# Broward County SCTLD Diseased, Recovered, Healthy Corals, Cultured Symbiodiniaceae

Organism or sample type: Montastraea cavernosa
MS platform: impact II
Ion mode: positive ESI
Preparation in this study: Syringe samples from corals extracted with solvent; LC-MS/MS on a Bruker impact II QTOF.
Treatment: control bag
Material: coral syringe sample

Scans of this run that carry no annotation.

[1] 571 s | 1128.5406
70.0644: 207 | 112.0869: 393 | 120.0805: 34 | 1128.5416: 999

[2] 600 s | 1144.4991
70.0646: 74 | 86.0961: 257 | 136.0756: 124 | 183.1130: 54 | 1144.4967: 999

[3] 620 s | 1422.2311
120.0804: 73 | 227.1015: 40 | 1416.2209: 999

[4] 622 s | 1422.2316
70.0642: 35 | 120.0803: 58 | 1407.5551: 42 | 1416.5580: 999

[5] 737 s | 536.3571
86.0961: 34 | 104.1067: 999 | 132.1019: 212 | 536.3577: 571

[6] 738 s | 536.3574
86.0959: 33 | 104.1067: 999 | 105.1096: 46 | 132.1017: 199 | 536.3577: 401

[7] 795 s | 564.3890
104.1068: 999 | 132.1019: 223 | 562.3725: 29 | 564.3892: 586

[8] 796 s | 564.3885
73.0275: 27 | 104.1068: 999 | 132.1023: 225 | 564.3885: 527

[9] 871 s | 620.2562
86.0963: 551 | 124.9997: 397 | 181.0266: 584 | 240.0999: 914 | 269.9383: 102 | 289.9434: 92 | 331.9548: 258 | 351.9597: 152 | 393.9704: 281 | 413.9771: 202 | 477.9901: 371 | 540.0056: 644 | 620.2560: 999

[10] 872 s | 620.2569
86.0962: 440 | 124.9999: 406 | 181.0268: 617 | 240.0999: 841 | 331.9543: 256 | 393.9732: 324 | 455.9910: 278 | 477.9902: 379 | 540.0059: 656 | 620.2559: 999

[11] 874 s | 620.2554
86.0962: 525 | 125.0001: 470 | 181.0267: 582 | 240.1002: 749 | 331.9536: 309 | 393.9711: 467 | 477.9874: 381 | 540.0061: 981 | 620.2568: 999

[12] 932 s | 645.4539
86.0962: 39 | 104.1068: 999 | 132.1021: 228

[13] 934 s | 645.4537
86.0960: 36 | 104.1068: 999 | 105.1101: 62 | 132.1019: 241

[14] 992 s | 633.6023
75.0432: 298 | 93.0545: 828 | 99.1173: 41 | 317.3054: 999

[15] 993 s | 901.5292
81.0699: 34 | 95.0854: 54 | 245.2274: 42 | 262.2532: 781 | 280.2641: 216 | 322.9937: 153 | 366.0354: 144 | 500.4827: 582 | 518.4927: 713 | 901.5283: 999

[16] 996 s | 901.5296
81.0696: 38 | 91.0535: 25 | 95.0855: 50 | 97.1010: 30 | 109.1011: 22 | 119.0854: 35 | 245.2272: 46 | 262.2533: 817 | 280.2642: 235 | 322.9937: 151 | 366.0356: 121 | 500.4827: 552 | 518.4921: 668 | 901.5286: 999

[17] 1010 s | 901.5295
83.0853: 37 | 95.0856: 66 | 109.1012: 33 | 119.0857: 38 | 245.2283: 42 | 262.2534: 842 | 280.2639: 212 | 322.9925: 161 | 334.3125: 41 | 366.0351: 136 | 500.4825: 490 | 518.4933: 602 | 901.5300: 999

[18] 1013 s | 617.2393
393.9719: 29 | 498.2042: 275 | 543.2036: 362 | 617.2386: 999

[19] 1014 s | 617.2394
393.9717: 43 | 477.9898: 46 | 498.2059: 224 | 543.2032: 310 | 617.2399: 999

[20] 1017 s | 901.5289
79.0542: 23 | 83.0849: 26 | 95.0853: 52 | 119.0848: 31 | 245.2253: 44 | 262.2533: 815 | 280.2644: 220 | 322.9933: 152 | 366.0352: 148 | 500.4821: 567 | 518.4936: 717 | 901.5298: 999

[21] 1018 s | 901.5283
79.0540: 33 | 83.0850: 29 | 95.0852: 66 | 109.1010: 38 | 245.2262: 55 | 262.2537: 899 | 280.2639: 234 | 322.9944: 186 | 366.0361: 140 | 500.4828: 567 | 518.4938: 729 | 901.5315: 999

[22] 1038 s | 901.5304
97.1007: 51 | 245.2257: 50 | 262.2535: 828 | 280.2636: 207 | 322.9936: 142 | 366.0352: 139 | 500.4832: 534 | 518.4928: 684 | 901.5289: 999

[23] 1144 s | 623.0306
125.9918: 152 | 223.0522: 712 | 241.0646: 102 | 269.9375: 146 | 279.1149: 372 | 289.9442: 180 | 311.9480: 116 | 331.9549: 279 | 335.1782: 94 | 351.9604: 221 | 393.9707: 465 | 413.9772: 226 | 455.9871: 341 | 477.9910: 463 | 540.0068: 862 | 558.0186: 313 | 565.2465: 156 | 623.0311: 999

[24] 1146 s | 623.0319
147.1173: 101 | 215.1442: 172 | 223.0526: 999 | 241.0630: 158 | 271.2063: 158 | 279.1152: 523 | 297.1252: 108 | 331.9547: 143 | 335.1775: 171 | 351.9608: 105 | 393.9714: 223 | 413.9768: 128 | 453.1240: 180 | 455.9879: 144 | 509.1857: 230 | 540.0077: 429 | 565.2482: 308 | 623.0324: 493

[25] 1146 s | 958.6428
159.0808: 25 | 215.1437: 76 | 223.0523: 103 | 271.2063: 146 | 279.1154: 215 | 335.1782: 177 | 453.1238: 94 | 509.1862: 356 | 565.2487: 92 | 621.3099: 999 | 958.6419: 74

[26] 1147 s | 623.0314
223.0525: 999 | 241.0632: 136 | 271.2055: 171 | 279.1156: 496 | 289.9446: 168 | 331.9553: 238 | 335.1774: 153 | 351.9609: 160 | 393.9713: 358 | 413.9767: 223 | 453.1232: 203 | 455.9878: 261 | 477.9894: 400 | 509.1843: 204 | 540.0054: 790 | 558.0167: 284 | 565.2485: 293 | 623.0322: 960

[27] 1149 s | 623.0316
125.9919: 74 | 223.0527: 300 | 241.0621: 48 | 248.9805: 58 | 269.9374: 86 | 279.1153: 202 | 289.9438: 150 | 290.9278: 111 | 331.9547: 218 | 351.9605: 144 | 353.9557: 83 | 393.9720: 367 | 413.9778: 210 | 455.9880: 281 | 477.9897: 403 | 540.0064: 738 | 558.0158: 276 | 623.0317: 999

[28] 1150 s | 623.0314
125.9911: 110 | 223.0523: 232 | 245.9379: 57 | 269.9385: 120 | 274.9330: 90 | 289.9435: 173 | 331.9548: 253 | 351.9610: 205 | 353.9564: 127 | 393.9713: 391 | 413.9773: 260 | 455.9883: 317 | 477.9897: 460 | 540.0059: 789 | 558.0160: 294 | 623.0318: 999

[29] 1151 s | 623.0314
125.9920: 94 | 186.9634: 56 | 223.0524: 94 | 247.9351: 53 | 269.9381: 95 | 289.9439: 145 | 331.9536: 231 | 351.9605: 166 | 353.9561: 82 | 373.9654: 83 | 393.9719: 364 | 413.9769: 228 | 455.9887: 257 | 540.0070: 771 | 558.0192: 295 | 623.0320: 999

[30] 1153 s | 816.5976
104.1069: 750 | 132.1024: 264 | 178.1083: 37 | 798.5847: 99 | 816.5970: 999

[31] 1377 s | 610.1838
73.0463: 597 | 147.0663: 285 | 149.0454: 322 | 167.0565: 73 | 221.0851: 460 | 239.0959: 295 | 267.0000: 340 | 281.0520: 367 | 285.0110: 357 | 299.0630: 310 | 326.9652: 52 | 355.0707: 999 | 400.9846: 100 | 415.0388: 54 | 577.1252: 66 | 610.1833: 764

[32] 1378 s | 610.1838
73.0463: 941 | 147.0661: 469 | 149.0453: 388 | 167.0563: 79 | 221.0851: 632 | 225.0435: 68 | 239.0958: 323 | 266.9997: 524 | 281.0515: 478 | 285.0106: 504 | 299.0629: 352 | 326.9678: 77 | 344.9785: 62 | 355.0709: 999 | 400.9863: 146 | 418.9965: 73 | 577.1258: 52 | 610.1836: 696
